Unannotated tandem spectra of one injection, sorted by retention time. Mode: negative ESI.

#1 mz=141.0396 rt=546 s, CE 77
peaks = {59.0139: 999}

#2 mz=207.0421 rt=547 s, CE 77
peaks = {61.9885: 999, 76.0317: 70, 101.9812: 23, 122.0650: 78}

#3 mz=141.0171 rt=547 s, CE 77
peaks = {59.0139: 999}

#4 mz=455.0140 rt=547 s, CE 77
peaks = {59.0139: 999, 116.8685: 24, 127.0015: 879, 141.0172: 912, 297.3307: 24}

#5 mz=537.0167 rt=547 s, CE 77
peaks = {59.0139: 615, 69.0557: 21, 79.0014: 21, 127.0014: 731, 141.0172: 999, 186.8408: 26, 209.0054: 42, 223.0203: 38, 313.9527: 23, 313.9987: 23, 371.4459: 25}

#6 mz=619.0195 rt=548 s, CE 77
peaks = {103.0129: 21, 127.0014: 589, 141.0171: 999, 209.0051: 78, 223.0200: 87, 291.0081: 42, 305.0251: 28, 398.9309: 20}

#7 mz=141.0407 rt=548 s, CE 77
peaks = {59.0139: 999}

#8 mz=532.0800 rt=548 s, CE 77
peaks = {59.0140: 141, 76.0317: 108, 120.8470: 31, 120.8912: 32, 122.0645: 999, 141.0174: 128, 204.0675: 414, 383.2027: 32}

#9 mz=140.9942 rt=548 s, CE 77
peaks = {59.0139: 999}

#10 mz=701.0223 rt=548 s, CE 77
peaks = {127.0016: 545, 141.0172: 999, 146.9664: 31, 148.9782: 25, 209.0044: 49, 223.0210: 116, 291.0083: 44, 563.7931: 31}

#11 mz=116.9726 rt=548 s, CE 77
peaks = {45.3485: 297, 46.1793: 281, 59.0140: 999, 69.4299: 255, 77.2816: 321, 88.6004: 308}

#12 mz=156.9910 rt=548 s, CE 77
peaks = {46.8729: 61, 50.0397: 66, 55.4340: 57, 59.0139: 999, 75.2752: 55, 78.2018: 60, 112.9232: 165}

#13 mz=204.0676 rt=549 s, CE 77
peaks = {59.0139: 25, 76.0316: 724, 122.0646: 999}

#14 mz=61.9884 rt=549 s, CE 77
peaks = {45.9935: 84, 61.9885: 999}

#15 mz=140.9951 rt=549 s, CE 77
peaks = {59.0140: 999}

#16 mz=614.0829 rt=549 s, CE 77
peaks = {76.0317: 70, 122.0646: 999, 141.0173: 296, 204.0679: 586}

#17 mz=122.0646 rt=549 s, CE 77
peaks = {76.0316: 999, 122.0647: 217}

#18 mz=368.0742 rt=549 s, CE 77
peaks = {59.0141: 69, 76.0316: 187, 122.0646: 999, 204.0683: 121}

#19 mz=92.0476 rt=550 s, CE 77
peaks = {57.0472: 29, 65.0147: 36, 92.0477: 999}

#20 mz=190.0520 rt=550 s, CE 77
peaks = {45.6287: 94, 59.4221: 115, 76.0316: 760, 98.2336: 107, 98.9039: 119, 122.0643: 999, 143.6015: 99, 174.4952: 113}

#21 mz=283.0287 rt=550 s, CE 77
peaks = {59.0138: 999, 79.7775: 104, 89.4165: 108, 140.5697: 120, 145.7134: 100, 174.4015: 106, 201.0253: 593}

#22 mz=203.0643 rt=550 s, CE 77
peaks = {57.0383: 115, 59.0140: 456, 61.9886: 214, 75.0283: 359, 76.0316: 314, 121.0613: 999}

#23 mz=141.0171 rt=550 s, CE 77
peaks = {59.0140: 999}

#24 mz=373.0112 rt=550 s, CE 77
peaks = {55.9935: 28, 59.0139: 999, 93.9282: 26, 127.0016: 721, 141.0171: 527, 279.9371: 23}

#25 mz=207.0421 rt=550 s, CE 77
peaks = {61.9885: 999, 76.0315: 73, 101.9813: 27, 122.0649: 110}

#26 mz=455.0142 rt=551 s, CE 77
peaks = {59.0139: 964, 114.9970: 42, 127.0016: 903, 141.0171: 999, 223.0197: 40, 275.2480: 43}

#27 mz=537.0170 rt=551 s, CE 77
peaks = {58.0735: 34, 59.0139: 669, 127.0016: 736, 138.1284: 34, 141.0171: 999, 209.0062: 58, 223.0204: 57, 281.3538: 32, 353.8813: 34, 485.1988: 37}

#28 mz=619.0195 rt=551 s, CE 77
peaks = {127.0013: 655, 141.0172: 999, 209.0041: 81, 223.0222: 58, 297.8422: 42}

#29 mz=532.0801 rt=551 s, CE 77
peaks = {59.0139: 165, 76.0317: 127, 122.0646: 999, 141.0174: 140, 194.0416: 35, 204.0682: 533, 372.2674: 33, 501.3329: 32}

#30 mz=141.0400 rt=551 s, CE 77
peaks = {59.0140: 999}

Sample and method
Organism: Escherichia coli
Instrument: Thermo Orbitrap Exploris 240
Material: bacterial cell pellet
Strain: clinical isolate
Time: 0 h
Dose: 4x MIC
Title: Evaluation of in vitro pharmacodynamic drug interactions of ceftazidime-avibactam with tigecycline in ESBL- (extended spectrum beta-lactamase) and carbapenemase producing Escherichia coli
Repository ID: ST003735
